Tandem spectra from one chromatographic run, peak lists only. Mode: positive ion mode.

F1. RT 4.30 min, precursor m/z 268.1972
	159.072   28.3
	160.080   3.3
	168.085   9.9
	172.081   16.6
	173.090   4.6
	184.081   100.0
	185.087   35.3
	186.094   11.9
	198.096   8.3

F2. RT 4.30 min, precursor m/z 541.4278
	270.190   100.0
	271.197   26.1
	272.206   74.9
	273.209   8.7
	379.813   3.1

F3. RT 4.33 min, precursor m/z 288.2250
	159.070   77.9
	162.062   20.3
	172.077   45.5
	175.068   76.2
	184.082   23.4
	186.068   67.1
	198.096   21.2
	212.113   19.1
	230.118   19.9
	286.191   100.0

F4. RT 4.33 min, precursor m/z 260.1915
	146.065   15.0
	147.074   29.2
	159.072   13.1
	161.104   15.3
	162.063   10.6
	175.065   100.0
	176.070   17.9
	186.059   27.4
	188.080   32.5
	258.160   16.8

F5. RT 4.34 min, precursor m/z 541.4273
	270.190   100.0
	271.197   23.1
	272.206   62.4
	273.211   11.8

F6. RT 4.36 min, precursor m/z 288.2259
	159.073   100.0
	162.059   22.9
	172.079   24.9
	175.065   63.0
	183.070   15.5
	184.080   26.6
	185.084   11.2
	186.068   12.2
	198.094   31.9
	286.187   72.0

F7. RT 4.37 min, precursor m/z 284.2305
	159.073   55.0
	160.077   47.7
	172.082   46.8
	174.062   36.1
	175.074   24.9
	176.075   27.5
	184.082   40.8
	185.084   37.3
	186.060   28.8
	198.096   100.0

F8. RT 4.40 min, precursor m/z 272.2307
	159.073   100.0
	160.076   15.2
	168.083   10.4
	172.081   45.4
	173.083   12.8
	184.080   78.6
	185.086   33.5
	186.093   15.5
	198.096   7.2
	270.191   93.4

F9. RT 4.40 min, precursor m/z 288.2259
	158.065   35.4
	159.074   54.3
	162.061   21.1
	172.077   24.6
	175.068   70.0
	176.072   22.9
	184.082   40.8
	188.077   37.8
	198.097   53.7
	286.189   100.0

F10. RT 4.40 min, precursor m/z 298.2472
	133.052   18.9
	158.064   18.9
	159.073   92.3
	160.070   21.3
	172.080   100.0
	173.090   24.3
	183.066   18.9
	186.097   26.6
	198.102   26.0
	296.211   72.2

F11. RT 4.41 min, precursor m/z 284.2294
	147.068   15.9
	159.071   100.0
	175.068   37.0
	183.076   17.4
	184.080   68.5
	185.086   31.8
	186.064   53.2
	188.072   32.1
	198.092   91.1
	200.117   20.2

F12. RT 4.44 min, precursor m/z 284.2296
	146.063   18.1
	158.067   14.6
	159.071   100.0
	160.080   33.5
	172.084   25.1
	175.069   17.2
	184.078   37.6
	186.092   22.7
	198.094   48.7
	200.111   28.6

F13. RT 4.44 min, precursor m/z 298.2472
	146.067   21.3
	159.071   100.0
	172.079   79.6
	173.083   24.9
	183.075   22.2
	184.078   40.4
	186.088   23.1
	199.099   18.2
	216.095   17.8
	296.200   31.1

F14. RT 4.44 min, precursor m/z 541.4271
	270.190   100.0
	271.192   21.9
	272.205   69.8
	273.210   8.7

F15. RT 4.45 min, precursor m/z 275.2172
	159.073   29.1
	160.075   19.2
	172.080   14.1
	173.083   11.2
	272.206   59.8
	273.210   100.0

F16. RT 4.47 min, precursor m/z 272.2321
	159.073   100.0
	160.077   15.8
	168.085   4.5
	172.081   47.9
	173.085   9.7
	184.080   26.1
	185.086   11.0
	186.094   7.8
	270.190   26.7

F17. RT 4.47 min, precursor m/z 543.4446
	270.190   18.4
	272.205   100.0
	273.208   12.6

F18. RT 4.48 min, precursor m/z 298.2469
	159.074   100.0
	160.081   15.5
	172.081   65.3
	173.093   32.6
	184.084   10.6
	186.096   31.2
	197.089   12.6
	198.096   22.3
	210.093   27.2
	296.202   41.0

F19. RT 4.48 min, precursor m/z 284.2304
	146.067   27.9
	159.075   43.4
	172.081   56.6
	174.064   45.0
	175.066   100.0
	184.078   50.4
	185.090   35.7
	186.057   95.4
	198.089   32.5
	202.092   43.4

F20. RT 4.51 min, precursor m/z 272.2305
	159.072   100.0
	160.076   18.0
	168.084   5.0
	172.080   46.5
	173.086   11.0
	184.079   46.8
	185.084   20.2
	186.091   7.5
	198.091   4.4
	270.189   52.2

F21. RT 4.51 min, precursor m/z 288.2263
	147.069   17.3
	158.064   17.1
	159.071   98.5
	162.056   18.7
	172.083   36.8
	175.066   100.0
	176.067   13.0
	186.088   32.2
	188.073   37.1
	286.192   42.2

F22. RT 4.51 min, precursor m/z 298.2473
	158.066   6.9
	159.070   100.0
	160.074   11.1
	172.080   76.0
	173.084   9.7
	184.079   7.2
	185.088   7.7
	196.077   6.9
	198.099   11.5
	296.204   40.6

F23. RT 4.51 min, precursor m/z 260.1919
	146.064   16.4
	147.069   53.9
	158.059   13.3
	174.064   10.3
	175.066   100.0
	176.071   14.4
	186.056   33.3
	216.114   14.9
	220.171   12.3
	258.179   18.0

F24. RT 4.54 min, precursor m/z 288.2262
	146.062   11.4
	147.070   7.2
	159.072   100.0
	162.059   14.9
	172.081   19.1
	175.069   72.3
	176.073   16.7
	186.090   28.4
	188.073   15.3
	286.195   26.8

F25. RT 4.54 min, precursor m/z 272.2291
	130.071   4.0
	158.068   5.6
	159.072   100.0
	160.076   20.2
	168.083   4.1
	172.080   50.1
	173.084   11.1
	184.079   48.9
	185.085   15.0
	270.189   32.5

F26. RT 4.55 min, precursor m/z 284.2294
	146.065   16.6
	159.072   60.5
	172.081   29.1
	173.085   18.6
	174.056   19.6
	175.063   48.3
	184.079   77.4
	186.063   100.0
	187.061   20.3
	188.074   34.5

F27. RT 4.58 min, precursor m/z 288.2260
	146.065   16.6
	147.073   13.9
	159.072   37.4
	160.074   10.2
	175.066   100.0
	176.071   15.1
	186.060   37.0
	187.062   10.4
	188.073   28.0
	286.194   42.4

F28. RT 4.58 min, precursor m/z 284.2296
	146.065   19.0
	147.071   12.6
	159.072   30.7
	172.080   18.1
	175.067   95.0
	184.077   58.6
	185.086   39.9
	186.057   100.0
	187.063   21.1
	188.072   19.6

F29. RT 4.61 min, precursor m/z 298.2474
	158.067   9.9
	159.070   89.3
	172.080   100.0
	173.087   13.9
	183.073   11.9
	184.077   21.9
	198.099   17.4
	210.096   21.1
	212.109   9.4
	296.204   44.8

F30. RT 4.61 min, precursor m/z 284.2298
	146.063   23.9
	159.069   21.9
	172.082   43.9
	175.064   63.0
	184.082   29.9
	185.081   41.3
	186.061   100.0
	187.055   12.8
	198.099   18.0
	200.075   23.4

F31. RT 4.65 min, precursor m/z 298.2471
	159.072   85.1
	160.076   14.4
	172.080   100.0
	173.085   32.2
	183.072   21.6
	184.081   20.8
	185.086   16.5
	198.092   21.8
	210.092   29.6
	296.205   69.4

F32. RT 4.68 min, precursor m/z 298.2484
	159.071   100.0
	160.078   11.7
	172.081   90.6
	173.086   17.0
	184.081   10.7
	185.087   4.9
	186.096   6.9
	198.094   9.0
	210.096   5.0
	296.208   16.9

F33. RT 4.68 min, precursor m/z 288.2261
	146.064   7.2
	147.071   14.3
	159.073   8.7
	172.079   6.0
	174.058   10.0
	175.067   100.0
	176.071   18.1
	186.060   29.3
	188.075   26.4
	286.203   30.8

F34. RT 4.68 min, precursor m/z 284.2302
	146.064   18.8
	159.074   43.2
	172.081   26.8
	173.083   13.7
	175.066   54.6
	184.081   86.3
	185.086   41.5
	186.060   100.0
	188.076   31.7
	200.074   13.3

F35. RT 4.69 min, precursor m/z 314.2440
	160.074   71.0
	172.078   78.3
	175.060   39.7
	176.063   55.4
	184.076   51.8
	185.101   34.9
	188.071   95.2
	200.113   43.4
	202.087   53.0
	312.233   100.0

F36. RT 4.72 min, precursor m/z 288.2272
	146.064   12.6
	147.071   18.2
	175.068   100.0
	176.071   9.7
	186.060   21.9
	188.076   38.0
	189.080   10.1
	200.076   5.8
	202.091   8.9
	286.192   37.4

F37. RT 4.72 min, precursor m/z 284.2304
	146.065   27.8
	147.074   13.0
	159.070   35.1
	172.086   14.2
	175.064   62.2
	184.081   51.9
	185.083   51.9
	186.060   100.0
	187.066   16.9
	188.074   26.6

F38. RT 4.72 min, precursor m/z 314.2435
	146.069   65.0
	158.072   20.8
	159.069   100.0
	172.079   68.8
	174.061   27.9
	185.082   21.4
	188.075   36.4
	216.105   22.7
	260.061   24.0
	312.233   32.5

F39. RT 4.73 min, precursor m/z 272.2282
	121.085   24.3
	146.068   23.7
	159.072   100.0
	160.071   39.2
	168.103   20.9
	172.077   60.1
	182.068   20.9
	184.079   56.1
	185.080   31.1
	270.189   68.3

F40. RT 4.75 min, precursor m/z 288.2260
	146.065   13.9
	147.071   8.0
	159.071   12.4
	172.083   7.9
	175.067   100.0
	176.069   10.0
	186.059   38.8
	187.063   14.4
	188.075   38.2
	286.198   52.3

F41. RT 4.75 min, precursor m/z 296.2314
	145.057   21.1
	159.071   100.0
	160.076   22.6
	172.077   98.8
	183.074   34.1
	184.078   95.5
	196.081   25.1
	199.102   20.9
	210.096   98.3
	211.101   53.0

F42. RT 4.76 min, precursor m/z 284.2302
	146.067   19.4
	159.071   23.0
	172.080   30.2
	175.070   39.8
	184.081   30.8
	185.088   14.7
	186.060   100.0
	188.075   21.7
	200.076   11.2
	202.089   8.8

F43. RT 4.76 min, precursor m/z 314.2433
	159.069   100.0
	160.081   83.8
	162.059   53.6
	168.087   26.8
	172.080   93.5
	175.066   80.5
	184.082   28.5
	186.082   44.7
	210.097   31.7
	312.242   39.0

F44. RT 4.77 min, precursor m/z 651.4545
	85.030   12.8
	97.064   15.2
	111.087   21.9
	129.053   15.9
	135.122   24.9
	153.063   10.7
	153.129   100.0
	154.134   13.1
	171.142   79.6
	172.146   18.8

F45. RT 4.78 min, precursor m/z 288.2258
	146.067   14.6
	147.071   13.3
	174.058   15.1
	175.068   100.0
	176.070   16.3
	186.060   78.2
	187.061   10.4
	188.075   20.2
	202.088   9.8
	286.188   79.8

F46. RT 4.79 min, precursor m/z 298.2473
	159.073   100.0
	160.078   21.9
	172.080   68.1
	173.085   17.8
	183.071   15.6
	184.079   49.9
	185.091   18.0
	186.095   22.6
	198.097   13.9
	296.209   24.1

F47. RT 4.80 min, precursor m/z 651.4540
	83.053   7.6
	97.070   8.8
	129.062   13.1
	135.123   14.5
	136.128   6.6
	153.131   79.3
	154.137   10.2
	171.142   100.0
	189.156   14.3
	240.086   7.0

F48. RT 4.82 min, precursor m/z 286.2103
	146.066   8.3
	147.069   8.7
	174.061   10.1
	175.068   50.5
	176.068   4.0
	186.060   100.0
	187.064   24.0
	188.075   14.1
	200.076   10.1
	202.090   7.8

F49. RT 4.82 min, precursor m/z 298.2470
	158.040   6.9
	159.072   90.4
	160.071   20.0
	172.081   40.5
	184.079   100.0
	185.087   38.7
	186.097   15.0
	197.090   6.7
	198.094   10.2
	296.209   17.3

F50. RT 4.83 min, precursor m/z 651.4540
	111.049   23.4
	129.056   13.0
	135.119   33.7
	153.131   100.0
	154.141   28.4
	171.073   13.7
	171.144   69.1
	257.109   13.7
	275.122   17.8
	293.127   15.9

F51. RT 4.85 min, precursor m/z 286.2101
	146.062   16.0
	174.059   9.5
	175.066   45.4
	176.071   8.0
	186.058   100.0
	187.062   13.9
	188.078   25.9
	200.079   7.5
	201.078   4.9
	202.093   7.9

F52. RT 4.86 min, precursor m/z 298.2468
	159.074   100.0
	168.083   16.8
	172.085   28.1
	183.069   15.4
	184.082   85.0
	185.088   53.5
	186.091   33.1
	198.098   28.3
	212.104   13.0
	296.205   12.4

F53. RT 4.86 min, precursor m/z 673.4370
	211.130   16.7
	315.111   74.0
	316.108   14.4
	333.123   11.1
	357.178   10.5
	381.263   100.0
	382.270   24.5
	503.251   32.6
	527.324   31.5
	528.320   10.8

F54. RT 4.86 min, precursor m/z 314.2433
	133.052   14.3
	159.073   44.2
	172.079   28.6
	174.056   14.3
	175.070   49.5
	184.080   16.3
	186.063   32.6
	188.075   23.9
	200.109   17.6
	312.233   100.0

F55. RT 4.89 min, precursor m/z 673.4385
	211.130   22.6
	315.110   85.2
	316.113   24.0
	333.125   17.0
	357.188   9.0
	381.265   100.0
	382.268   14.5
	503.248   35.0
	527.322   34.9
	528.325   11.4

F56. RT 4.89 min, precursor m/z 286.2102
	146.065   14.6
	147.070   7.2
	174.058   7.9
	175.067   41.6
	186.058   100.0
	187.061   17.8
	188.078   24.2
	192.072   5.0
	200.075   9.4
	202.092   6.6

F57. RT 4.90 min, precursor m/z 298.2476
	159.073   62.8
	160.077   8.5
	168.084   10.2
	172.082   62.7
	173.081   12.7
	184.079   100.0
	185.086   44.0
	186.095   15.3
	198.099   13.7
	228.140   11.6

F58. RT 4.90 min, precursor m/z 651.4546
	97.068   10.0
	129.059   10.6
	135.123   25.8
	136.128   11.0
	153.054   10.0
	153.132   100.0
	171.145   88.0
	172.150   14.8
	189.156   13.6
	239.095   17.3

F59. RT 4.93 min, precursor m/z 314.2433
	83.053   20.5
	159.073   86.7
	172.081   74.7
	173.094   27.1
	174.056   25.8
	175.066   92.1
	188.077   38.2
	189.081   23.6
	198.095   18.7
	312.236   100.0

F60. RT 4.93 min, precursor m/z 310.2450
	129.032   15.8
	145.060   9.8
	146.060   10.5
	159.073   100.0
	172.083   31.2
	184.080   18.2
	188.068   11.2
	191.149   10.5
	212.066   12.3
	296.332   17.5

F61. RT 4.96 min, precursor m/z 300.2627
	159.072   48.0
	160.077   8.5
	168.085   5.3
	172.081   25.0
	173.086   7.0
	184.081   32.6
	185.087   23.4
	186.094   6.6
	198.093   8.3
	298.221   100.0

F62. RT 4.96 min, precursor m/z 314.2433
	146.063   11.4
	159.071   29.9
	172.080   39.5
	173.084   6.7
	175.065   17.9
	176.070   15.9
	186.091   9.6
	188.073   17.4
	189.077   7.3
	312.235   100.0

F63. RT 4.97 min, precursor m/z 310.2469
	125.073   11.7
	128.056   9.4
	159.070   59.4
	160.078   14.7
	172.080   100.0
	184.080   39.8
	186.093   15.5
	198.102   22.1
	200.108   9.1
	210.094   15.5

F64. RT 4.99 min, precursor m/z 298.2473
	159.072   72.1
	160.075   21.2
	168.085   17.9
	172.080   46.6
	173.084   8.3
	184.080   100.0
	185.086   51.1
	186.095   18.7
	198.097   14.7
	212.113   5.8

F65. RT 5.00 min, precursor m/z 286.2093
	146.066   20.5
	174.063   9.5
	175.067   52.5
	176.071   19.5
	186.059   100.0
	187.064   10.8
	188.075   36.5
	189.074   9.0
	200.075   18.8
	202.088   14.5

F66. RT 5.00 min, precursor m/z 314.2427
	159.073   43.0
	161.051   25.7
	172.076   65.9
	175.066   100.0
	176.073   68.2
	184.075   28.5
	188.068   42.5
	189.081   26.2
	245.110   42.5
	312.234   65.4

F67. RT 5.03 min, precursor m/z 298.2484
	159.073   54.5
	168.083   9.7
	172.080   37.3
	173.085   6.7
	184.080   100.0
	185.086   40.4
	186.095   20.8
	198.096   7.2
	199.104   3.4
	200.115   3.0

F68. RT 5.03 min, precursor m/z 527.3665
	169.042   21.4
	211.134   91.9
	298.218   13.7
	357.194   71.3
	358.197   21.8
	372.150   17.5
	381.263   100.0
	382.265   26.5
	435.786   15.0
	525.286   19.2

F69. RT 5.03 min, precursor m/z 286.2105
	146.067   14.9
	147.077   24.5
	175.065   46.4
	176.065   24.1
	184.077   14.2
	186.059   100.0
	188.074   36.8
	189.077   22.2
	200.069   27.6
	202.087   14.2

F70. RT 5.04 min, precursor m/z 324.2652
	100.025   18.0
	145.060   18.0
	168.087   16.7
	172.080   100.0
	184.085   29.5
	185.090   35.3
	186.094   16.7
	192.031   21.2
	198.091   64.8
	199.103   21.2

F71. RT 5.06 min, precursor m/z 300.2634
	159.073   100.0
	160.077   19.0
	168.083   5.0
	172.079   64.2
	173.086   10.9
	184.078   31.9
	185.086   16.0
	186.092   12.2
	198.095   4.0
	298.220   74.3

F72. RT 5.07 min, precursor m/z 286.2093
	146.067   40.8
	158.064   10.6
	160.078   10.0
	174.056   10.0
	175.066   86.0
	184.077   10.3
	186.059   100.0
	188.077   23.0
	201.082   18.7
	202.090   17.1

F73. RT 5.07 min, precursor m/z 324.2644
	159.075   34.6
	160.075   53.0
	172.080   90.3
	173.082   37.9
	184.080   100.0
	185.086   20.6
	198.096   79.0
	200.106   30.8
	212.099   33.0
	220.068   18.9

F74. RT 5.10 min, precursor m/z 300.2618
	123.120   11.4
	159.070   59.9
	172.079   56.3
	173.085   16.3
	176.198   8.5
	184.080   43.6
	185.088   15.0
	202.106   8.8
	221.109   9.1
	298.222   100.0

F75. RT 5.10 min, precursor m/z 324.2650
	145.057   24.5
	159.073   33.7
	160.077   32.2
	172.082   100.0
	184.082   38.4
	185.087   44.2
	198.097   99.0
	214.123   24.5
	240.146   27.4
	284.230   18.7

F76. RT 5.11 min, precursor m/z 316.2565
	133.059   18.7
	141.027   16.5
	159.073   25.6
	175.067   26.7
	188.061   22.2
	242.165   14.2
	245.117   17.6
	272.185   16.5
	282.149   18.2
	314.215   100.0

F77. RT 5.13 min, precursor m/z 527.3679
	177.011   7.7
	209.097   5.7
	211.132   100.0
	212.127   6.1
	316.225   6.6
	357.194   49.9
	358.191   7.3
	373.159   9.8
	381.267   69.6
	382.269   12.0

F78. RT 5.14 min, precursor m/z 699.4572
	315.111   63.7
	316.109   17.2
	333.115   15.7
	407.282   100.0
	408.283   19.1
	409.288   27.4
	503.249   29.0
	504.252   17.5
	553.347   26.4
	555.350   16.2

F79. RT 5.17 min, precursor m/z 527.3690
	187.064   6.2
	211.139   63.2
	255.955   7.7
	291.236   6.0
	331.388   8.1
	347.131   6.9
	357.189   36.4
	358.192   16.1
	381.264   100.0
	382.274   18.4

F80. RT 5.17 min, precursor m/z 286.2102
	146.068   30.5
	174.056   18.2
	175.065   100.0
	176.080   13.4
	184.077   13.0
	186.059   82.5
	188.075   34.2
	189.083   20.1
	200.081   16.7
	203.095   13.0

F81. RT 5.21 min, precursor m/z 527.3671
	111.054   6.5
	129.053   8.0
	211.133   77.6
	212.135   9.3
	245.054   6.2
	301.098   6.2
	357.197   69.3
	358.187   23.0
	381.262   100.0
	382.262   7.7

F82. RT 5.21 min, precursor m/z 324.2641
	159.070   67.8
	160.079   39.5
	172.081   100.0
	173.083   19.4
	183.071   12.4
	184.081   69.0
	185.088   22.1
	186.097   22.3
	198.100   59.5
	199.105   13.4

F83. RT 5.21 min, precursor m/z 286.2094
	170.101   15.4
	175.066   38.8
	186.059   100.0
	187.087   16.5
	188.071   23.4
	200.078   19.2
	201.074   18.6
	214.095   23.9
	240.175   19.7
	270.190   17.6

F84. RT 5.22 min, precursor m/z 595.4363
	156.087   66.6
	177.062   100.0
	187.099   69.2
	214.123   69.2
	215.094   64.1
	227.121   61.5
	230.118   61.5
	276.132   61.5
	326.245   64.1
	394.309   71.8

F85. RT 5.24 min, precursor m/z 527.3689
	169.052   5.6
	187.062   11.3
	211.136   60.7
	212.137   4.4
	357.193   100.0
	358.198   17.4
	359.198   4.1
	381.264   89.8
	382.272   20.2
	383.271   5.3

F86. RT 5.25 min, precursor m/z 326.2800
	133.111   13.2
	159.070   28.2
	172.079   27.1
	173.082   19.7
	184.076   15.7
	198.093   26.1
	199.108   11.1
	252.155   14.3
	290.095   15.0
	324.229   100.0

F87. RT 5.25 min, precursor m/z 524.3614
	153.133   7.3
	171.144   24.0
	189.013   7.1
	211.136   42.8
	212.131   6.4
	263.123   9.7
	357.188   69.8
	381.270   100.0
	382.276   7.3
	415.244   11.9

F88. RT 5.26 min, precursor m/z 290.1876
	146.060   6.1
	147.065   11.1
	175.067   12.5
	176.071   8.0
	187.073   8.8
	188.080   18.8
	209.088   17.0
	245.110   9.8
	288.120   8.2
	288.203   100.0

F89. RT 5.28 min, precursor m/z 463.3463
	80.935   60.6
	98.039   73.7
	111.048   79.0
	169.171   60.6
	224.229   55.3
	329.974   55.3
	333.201   97.4
	337.168   60.6
	345.091   60.6
	453.147   100.0

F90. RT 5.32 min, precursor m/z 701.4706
	211.143   13.8
	239.175   9.8
	315.108   65.2
	407.273   7.5
	409.292   100.0
	431.022   7.8
	503.248   22.7
	551.668   8.3
	553.226   7.8
	555.354   36.8

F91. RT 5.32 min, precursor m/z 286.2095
	146.063   33.6
	175.068   73.6
	181.182   32.0
	186.059   100.0
	187.055   48.8
	188.075   80.8
	189.022   24.8
	198.102   28.8
	200.075   31.2
	202.084   48.8

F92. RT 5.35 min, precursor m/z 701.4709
	211.133   25.9
	315.108   100.0
	333.118   15.3
	409.293   99.4
	410.297   30.6
	503.239   21.6
	531.288   12.7
	537.228   14.3
	555.352   25.4
	556.356   12.7

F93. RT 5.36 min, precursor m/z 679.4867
	135.121   41.5
	153.132   99.9
	154.133   14.8
	163.151   80.5
	171.067   12.4
	171.140   81.5
	181.162   100.0
	199.174   86.2
	239.097   16.8
	275.117   13.3

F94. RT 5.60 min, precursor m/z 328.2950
	159.066   13.7
	160.069   7.4
	172.077   14.4
	173.084   9.3
	184.081   20.5
	185.085   14.0
	187.090   8.6
	209.078   7.0
	238.124   8.4
	326.253   100.0

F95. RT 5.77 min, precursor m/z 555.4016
	169.057   8.6
	211.133   53.4
	229.156   11.2
	239.163   31.1
	357.192   52.2
	358.199   11.5
	385.225   29.1
	386.232   11.3
	409.294   100.0
	410.300   9.4

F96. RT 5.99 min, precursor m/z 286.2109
	162.051   16.9
	175.064   100.0
	183.101   23.3
	186.058   48.8
	186.158   16.3
	189.085   26.2
	222.124   18.6
	243.187   16.3
	244.166   19.2
	271.165   16.3

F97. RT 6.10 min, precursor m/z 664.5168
	383.149   22.5
	384.140   16.8
	427.878   17.9
	439.208   44.3
	440.239   12.6
	441.218   15.3
	495.267   100.0
	496.266   24.8
	551.323   71.8
	608.381   16.4

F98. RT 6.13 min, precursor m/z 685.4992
	254.112   50.0
	354.304   100.0
	377.331   44.2
	419.232   48.0
	608.372   44.2

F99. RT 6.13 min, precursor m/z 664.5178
	383.145   31.5
	384.172   13.1
	439.205   50.5
	495.269   100.0
	496.266   19.3
	551.327   65.6
	552.336   23.3
	553.340   12.5
	607.381   22.3
	608.395   9.5

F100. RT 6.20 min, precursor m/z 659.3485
	158.966   38.6
	216.095   49.1
	290.964   61.4
	307.111   49.1
	384.141   35.1
	392.147   36.8
	439.201   84.2
	495.272   100.0
	496.279   54.4
	645.979   38.6

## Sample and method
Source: Pseudomonas aeruginosa
Instrument: microTOF LC
Preparation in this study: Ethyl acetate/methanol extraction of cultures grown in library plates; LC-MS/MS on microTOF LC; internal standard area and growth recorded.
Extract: ethyl acetate/methanol
Genotype: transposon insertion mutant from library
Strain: PA14
Dataset: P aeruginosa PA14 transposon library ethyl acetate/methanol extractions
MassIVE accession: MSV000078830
